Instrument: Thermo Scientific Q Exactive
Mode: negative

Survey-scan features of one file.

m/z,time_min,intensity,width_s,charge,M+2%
599.321,2.74,2.6e6,4,1,-
500.279,2.74,7.6e6,5,-,-
96.970,2.74,6.3e6,34,-,-
98.967,2.74,2.5e6,34,-,-
323.091,2.75,1.7e6,5,-,-
578.303,2.76,2.1e7,5,1,30
530.302,2.76,1.6e7,5,1,31
554.303,2.76,8.6e6,5,1,28
558.334,2.76,8.5e6,5,1,31
602.303,2.76,7.7e6,5,1,26
480.310,2.76,3.1e6,5,-,-
525.282,2.76,1.9e6,5,-,-
556.318,2.76,2.2e6,5,1,28
501.283,2.76,2.1e6,5,-,-
140.976,2.85,8.5e6,26,-,-
89.970,2.85,3.5e6,26,-,-
70.946,2.87,7.1e6,27,-,-
72.943,2.87,5.9e6,27,-,-
123.949,2.87,1.8e6,25,-,-
197.973,2.90,3.7e6,27,-,-
125.946,2.90,1.7e6,26,-,-
144.970,2.91,2.8e6,26,-,-
248.980,2.91,1.9e6,26,-,-
142.973,2.91,8.3e6,26,-,-
195.976,2.91,7.7e6,27,-,-
193.979,2.91,5.7e6,27,-,-
301.983,2.91,2.0e6,27,-,-
87.973,2.92,5.0e6,25,-,-
92.928,3.04,5.4e6,51,-,-
94.925,3.09,3.6e6,51,-,-
141.017,3.24,2.3e6,37,1,-
254.982,3.58,3.3e6,26,1,4
158.061,3.69,1.2e7,23,1,-
255.233,3.70,7.7e6,15,-,-
78.919,3.72,2.3e6,11,-,-
80.917,3.74,2.6e6,11,-,-
189.004,3.93,2.0e6,10,1,-
213.150,3.98,5.3e6,5,1,-
173.046,3.99,2.6e6,21,1,-
241.073,4.00,2.0e6,4,1,-
215.093,4.00,2.8e6,8,1,-
95.025,4.02,2.1e6,4,1,-
96.970,4.03,3.0e6,37,-,-
530.302,6.87,1.8e7,4,1,32
578.302,6.87,1.8e7,4,1,31
554.303,6.87,8.9e6,4,1,28
558.334,6.87,8.7e6,4,1,32
500.279,6.87,6.1e6,4,1,3
602.302,6.87,5.7e6,4,1,30
524.279,6.87,4.8e6,4,1,-
619.290,6.87,2.0e6,4,1,10
452.279,6.88,3.7e6,4,1,5
480.310,6.88,3.1e6,4,1,-
556.318,6.88,1.9e6,4,1,32
599.321,6.88,1.7e6,4,1,7
89.970,6.92,6.1e6,94,-,-
144.970,6.93,4.6e6,103,-,-
303.980,6.93,2.2e6,103,-,-
125.946,6.93,3.0e6,87,-,-
70.946,6.94,1.4e7,86,-,-
140.976,6.94,1.4e7,106,-,-
142.973,6.94,1.4e7,102,-,-
72.943,6.94,1.2e7,82,-,-
195.976,6.94,1.1e7,120,-,-
87.973,6.94,8.9e6,91,-,-
193.979,6.94,8.4e6,112,-,-
123.949,6.94,3.0e6,89,-,-
74.940,6.94,2.5e6,77,-,-
108.920,6.94,1.7e6,91,-,-
197.973,6.95,5.4e6,112,-,-
356.983,6.95,2.5e6,101,-,-
328.485,6.95,2.1e6,108,-,-
248.980,6.96,2.7e6,101,-,-
354.986,6.96,2.7e6,92,-,-
462.990,6.96,2.2e6,100,-,-
409.987,6.96,1.8e6,100,1,52
301.983,6.97,2.9e6,104,-,-
329.483,6.97,2.6e6,113,-,-
355.985,6.97,2.1e6,104,-,-
330.482,6.98,2.1e6,107,-,-
128.035,7.01,3.4e6,18,1,-
117.019,7.01,3.2e6,17,-,-
108.029,7.01,2.0e6,14,-,-
123.048,7.01,3.0e6,21,-,-
173.045,7.07,3.2e6,12,1,-
101.024,7.09,4.9e6,12,1,-
145.051,7.09,3.1e6,16,1,-
129.056,7.09,4.1e6,12,1,-
94.925,7.10,4.7e6,27,-,-
92.928,7.11,7.1e6,24,-,-
168.067,7.14,5.0e6,9,1,-
164.840,7.14,1.8e6,6,-,-
190.037,7.15,3.2e6,10,1,-
303.146,7.15,3.0e6,12,1,-
162.842,7.15,2.2e6,5,-,-
279.039,7.15,9.7e6,8,-,-
302.066,7.15,9.4e6,7,1,32
75.009,7.15,2.5e6,87,-,-
281.036,7.16,3.2e6,8,-,-
115.040,7.18,2.0e6,29,1,-
116.973,7.19,2.1e6,31,-,-
219.037,7.20,2.8e6,12,-,-
226.996,7.20,9.1e6,13,1,34
142.999,7.20,2.3e6,8,-,-
208.986,7.20,2.2e6,15,-,-
159.030,7.20,2.0e6,10,1,-
189.040,7.21,1.5e7,24,1,1
129.019,7.21,6.1e6,13,1,-
306.058,7.21,2.2e6,9,1,-
283.264,7.22,3.6e6,88,-,-
255.233,7.23,4.5e6,87,-,-
100.023,7.23,4.5e6,15,-,-
96.970,7.23,4.4e6,24,-,-
144.012,7.25,3.8e6,14,-,-
121.030,7.28,3.5e6,607,-,-
326.111,7.34,2.5e6,16,-,-
89.024,7.40,8.1e6,27,-,-
92.034,7.43,4.6e6,22,-,-
103.040,7.47,9.7e6,19,1,-
217.003,7.61,5.2e6,47,-,-
281.099,7.66,4.8e6,19,1,-
218.103,7.67,2.3e7,20,1,1
254.080,7.67,3.2e6,36,-,-
128.035,7.97,6.1e6,12,1,-
237.092,7.99,8.5e6,10,1,4
337.045,7.99,2.9e6,10,1,-
134.895,8.02,5.0e6,16,-,-
117.019,8.03,2.0e6,28,-,-
94.981,8.04,3.7e6,70,-,-
203.083,8.44,3.2e7,23,1,1
164.072,8.45,1.5e8,29,-,-
246.075,8.45,2.5e6,29,-,-
147.045,8.46,3.8e6,27,-,-
164.139,8.47,1.9e6,2,1,-
165.075,8.49,1.5e7,28,1,1
164.005,8.49,1.9e6,2,1,-
131.035,8.58,1.7e6,2,-,-
130.040,8.60,2.2e6,5,-,-
131.035,8.63,2.2e6,3,-,-
130.134,8.64,2.6e6,4,-,-
130.040,8.66,2.8e6,4,1,-
130.039,8.72,2.7e6,3,-,-
130.040,8.76,3.6e6,3,1,-
130.134,8.80,3.9e6,5,-,-
131.035,8.83,4.7e6,16,1,-
130.135,8.87,4.8e6,5,1,-
130.039,8.90,5.2e6,3,-,-
130.030,8.92,1.9e6,6,-,-
212.091,8.95,5.5e6,54,1,-
130.087,8.96,3.9e8,53,1,-
130.031,8.99,1.9e6,5,-,-
130.135,9.01,4.8e6,4,-,-
131.035,9.06,2.1e6,3,-,-
130.135,9.12,4.1e6,5,-,-
131.035,9.13,1.9e6,13,-,-
148.044,9.16,2.5e6,4,-,-
130.136,9.22,2.8e6,4,-,-
128.036,9.31,2.4e6,21,1,-
130.040,9.43,4.1e6,10,-,-
130.135,9.46,3.7e6,7,-,-
146.966,9.48,6.5e6,145,-,-
130.041,9.57,2.1e6,4,-,-
130.135,9.58,2.4e6,5,-,-
148.044,9.69,1.5e7,35,1,5
141.017,9.82,3.0e7,168,1,-
217.003,9.88,7.2e6,41,-,-
105.989,9.88,1.9e6,61,-,-
128.035,9.93,2.4e6,6,1,25
337.045,9.93,1.9e6,7,1,2
99.006,9.96,1.9e6,61,-,-
237.092,9.98,1.3e7,7,1,4
305.045,10.00,1.0e7,7,1,5
165.019,10.00,4.3e6,6,-,-
171.066,10.00,1.8e6,6,1,-
173.082,10.01,3.1e6,6,1,-
201.041,10.01,2.9e6,6,1,-
187.025,10.01,1.7e6,6,1,-
135.030,10.02,2.1e6,12,1,-
165.040,10.03,1.8e6,11,1,-
224.024,10.04,1.8e6,6,-,-
176.093,10.04,6.6e6,20,1,-
159.066,10.07,6.2e6,7,1,1
96.046,10.09,2.0e6,7,1,-
184.025,10.10,2.3e6,7,1,-
140.035,10.12,2.6e6,7,1,-
145.014,10.13,2.2e7,9,1,7
101.024,10.13,4.4e6,10,1,7
348.087,10.16,2.0e6,10,1,-
180.067,10.23,8.3e7,16,-,-
124.007,10.24,4.4e7,6,1,5
181.070,10.25,8.3e6,16,-,-
262.070,10.25,1.9e6,20,1,-
208.985,10.26,1.7e6,8,1,-
146.966,10.34,5.9e6,30,-,-
131.035,10.34,5.5e6,10,-,-
115.004,10.38,6.6e6,9,-,-
245.043,10.40,8.4e6,11,-,-
173.046,10.45,2.2e6,11,-,-
116.112,10.47,1.8e6,1,-,-
116.031,10.52,2.3e6,4,-,-
161.046,10.52,1.9e7,11,1,1
116.033,10.53,2.1e6,2,-,-
116.113,10.53,1.8e6,2,-,-
145.051,10.56,2.8e6,11,-,-
116.032,10.57,2.6e6,2,-,-
116.113,10.59,1.7e6,3,-,-
116.072,10.62,1.8e8,28,-,-
198.075,10.64,2.1e6,28,-,-
117.075,10.64,1.0e7,28,1,1
116.112,10.64,2.7e6,5,-,-
116.033,10.70,2.3e6,6,-,-
116.031,10.73,2.3e6,3,-,-
116.112,10.73,2.3e6,6,-,-
116.112,10.78,1.8e6,2,-,-
131.035,10.81,1.5e7,10,1,1
251.071,10.85,4.2e6,8,1,-
188.056,10.88,4.4e6,8,1,-
302.155,10.96,3.1e6,27,-,-
195.051,11.15,2.3e7,39,-,-
251.071,11.23,5.9e6,8,1,-
185.156,11.23,1.9e6,5,-,-
247.069,11.25,2.5e6,53,-,-
221.053,11.27,5.4e7,40,-,-
223.050,11.27,1.7e7,40,-,-
220.050,11.27,4.4e6,40,-,-
188.056,11.28,6.9e6,8,1,-
184.995,11.29,2.0e6,6,-,-
244.094,11.31,7.7e6,34,-,-
371.160,11.32,2.3e7,31,-,-
370.157,11.32,3.8e6,30,-,-
154.062,11.32,2.9e6,34,-,-
327.101,11.32,2.3e6,39,-,-
116.929,11.32,2.0e6,44,-,-
245.097,11.33,9.7e7,35,-,-
123.048,11.33,1.4e7,35,-,-
184.073,11.33,1.4e7,35,-,-
185.158,11.33,1.9e6,5,-,-
187.080,11.34,2.4e6,34,-,-
136.052,11.35,3.6e6,36,-,-
247.102,11.35,1.8e6,34,-,-
167.066,11.37,1.6e7,35,-,-
149.055,11.37,8.9e6,35,-,-
89.043,11.37,2.4e6,35,-,-
185.076,11.38,1.7e8,35,-,-
248.072,11.38,3.1e7,53,-,-
92.035,11.38,2.8e7,35,-,-
118.041,11.38,2.0e7,35,-,-
74.024,11.38,1.5e7,35,-,-
105.038,11.38,9.5e6,36,-,-
246.101,11.38,2.3e6,35,-,-
90.019,11.38,2.4e6,35,-,-
378.150,11.41,2.8e6,37,-,-
379.146,11.42,1.5e7,38,-,-
117.019,11.44,1.6e7,14,-,-
161.046,11.50,2.3e6,10,-,-
182.010,11.71,2.4e6,9,1,-
103.004,11.80,1.2e7,14,1,1
146.966,12.04,2.9e6,55,-,-
296.952,12.22,1.9e6,16,-,-
114.936,12.47,2.5e6,36,1,-
125.900,12.50,2.9e6,21,-,-
123.902,12.53,5.0e6,31,-,-
164.039,12.66,2.4e6,21,-,-
134.895,12.67,6.0e6,3,-,-
136.892,12.67,1.9e6,3,-,-
119.054,12.72,1.9e6,24,-,-
118.051,12.75,4.1e7,25,-,-
146.046,12.76,2.9e7,11,1,7
128.035,12.76,2.3e6,12,-,-
288.120,12.76,1.9e6,10,1,-
102.056,12.77,2.6e6,11,-,-
306.077,12.79,4.2e7,21,1,4
328.059,12.83,1.9e6,25,1,-
133.014,12.90,3.7e7,47,1,1
136.024,12.90,9.6e6,47,-,-
147.030,12.90,6.1e6,51,1,-
219.563,12.90,2.5e6,6,2,-
115.004,12.91,2.1e6,47,-,-
135.021,12.92,4.0e6,46,-,-
236.988,12.94,2.0e6,5,1,9
404.044,12.96,1.9e6,11,1,9
134.895,12.97,1.3e7,1,-,-
136.892,12.97,4.1e6,1,-,-
96.990,12.98,2.0e6,2,-,-
105.989,12.98,1.8e6,116,-,-
606.074,13.00,5.2e6,8,1,-
96.960,13.00,1.5e8,6,1,4
194.928,13.00,2.5e7,5,1,9
89.024,13.01,2.0e6,338,-,-
173.009,13.06,5.5e6,10,1,9
145.062,13.09,2.0e7,12,1,1
74.025,13.12,9.1e6,17,1,-
166.015,13.12,2.4e6,24,1,-
175.025,13.12,2.2e6,8,1,-
321.088,13.12,2.1e6,12,1,-
565.048,13.15,4.9e6,8,1,7
304.115,13.15,3.3e6,12,1,-
571.068,13.15,3.1e6,8,1,-
104.035,13.23,1.9e7,15,-,-
132.030,13.23,3.4e6,20,1,9
346.056,13.26,2.1e6,15,1,-
174.016,13.32,1.9e6,14,-,-
214.049,13.34,2.5e7,8,1,1
579.027,13.34,1.9e6,8,1,-
662.102,13.40,5.7e6,10,1,5
337.083,13.40,1.9e6,10,1,-
316.117,13.43,1.0e7,8,1,2
242.080,13.43,2.3e6,8,1,-
426.023,13.46,3.0e6,22,1,3
136.892,13.46,2.1e6,7,-,-
116.929,13.49,2.2e6,48,-,-
667.065,13.51,2.7e7,8,1,50
611.146,13.51,1.2e7,8,1,9
333.029,13.51,1.1e7,8,2,-
334.027,13.51,4.8e6,8,2,-
670.063,13.51,3.6e6,8,-,-
305.069,13.51,3.6e6,8,2,-
671.058,13.51,2.6e6,8,1,21
639.105,13.51,1.7e6,7,2,-
425.081,13.54,1.8e6,12,1,6
217.003,13.57,2.5e6,148,-,-
505.988,13.59,5.8e6,18,1,3
191.020,13.65,1.5e7,12,1,8
194.030,13.65,2.4e6,10,-,-
239.077,13.68,6.3e6,12,1,1
179.056,13.68,5.0e6,12,1,1
96.939,13.68,2.0e6,5,-,-
196.895,13.71,5.0e6,34,-,-
96.961,13.73,4.7e6,27,-,-
97.000,13.73,3.3e6,8,-,-
292.924,13.76,1.1e7,15,1,2
390.901,13.76,2.1e6,15,-,-
96.970,13.79,2.0e8,25,1,1
194.947,13.79,3.8e7,17,1,2
78.959,13.79,2.9e7,25,-,-
176.936,13.79,1.5e7,17,-,-
216.928,13.79,3.6e6,24,-,-
178.973,13.82,4.7e6,43,1,2
174.947,13.82,2.8e6,90,-,-
156.991,13.82,1.8e6,36,-,-
96.939,13.85,3.4e6,12,-,-
140.012,14.05,3.1e6,16,-,-
97.000,14.05,2.1e6,23,-,-
86.000,14.08,1.9e6,113,-,-
134.895,14.22,5.6e6,7,-,-
132.946,14.22,2.3e6,7,-,-
136.892,14.22,1.7e6,7,-,-
168.043,14.48,8.5e6,39,1,1
242.080,14.50,2.2e7,39,1,1
280.036,14.50,3.6e6,34,1,-
105.989,15.76,1.8e6,199,-,-
176.936,15.94,1.8e6,60,-,-
196.895,16.18,2.1e6,69,-,-
94.981,16.71,6.9e6,188,-,-
155.002,16.80,1.3e7,217,1,4
140.963,16.84,2.2e6,2,1,-
141.070,16.85,2.7e6,2,-,-
121.031,16.88,1.8e6,86,1,-
178.973,16.89,1.1e7,22,-,-
140.963,16.89,4.9e6,2,-,-
176.984,16.89,1.7e6,12,-,-
204.971,16.90,3.5e6,8,1,1
140.952,16.90,2.0e6,3,-,-
142.996,16.91,4.1e6,6,-,-
141.070,16.92,8.4e6,10,-,-
146.966,16.93,4.2e6,4,-,-
131.083,16.93,3.9e6,18,-,-
246.981,16.94,1.0e7,17,1,-
260.976,16.94,5.8e6,43,-,-
286.974,16.94,2.7e6,12,1,-
99.006,16.95,2.1e7,68,-,-
142.996,16.95,4.9e6,62,-,-
140.963,16.96,7.6e6,4,-,-
368.977,16.97,2.7e6,17,-,-
282.958,16.98,5.4e6,60,1,-
116.973,16.98,2.2e6,4,-,-
116.072,16.98,1.8e6,16,-,-
140.952,16.99,2.3e6,4,-,-
130.087,16.99,3.0e6,15,-,-
141.082,17.00,2.8e6,2,-,-
143.991,17.02,3.8e6,13,-,-
450.980,17.03,1.9e6,22,-,-
179.038,17.03,8.5e6,13,-,-
328.984,17.03,8.1e6,26,-,-
213.086,17.03,2.5e6,11,-,-
264.016,17.03,2.2e6,60,-,-
119.017,17.04,6.9e6,7,1,4
181.009,17.05,2.7e7,66,1,-
140.963,17.05,1.3e7,3,1,-
222.914,17.05,1.9e6,3,-,-
141.081,17.06,4.4e6,6,-,-
127.001,17.06,4.2e6,39,-,-
141.070,17.07,1.3e7,5,1,-
140.963,17.09,1.1e7,1,-,-
446.964,17.09,2.7e6,57,-,-
119.017,17.10,5.0e6,1,-,-
140.952,17.10,4.2e6,7,-,-
119.017,17.12,4.3e6,3,-,-
141.072,17.13,9.3e6,2,1,-
140.964,17.14,1.5e7,5,-,-
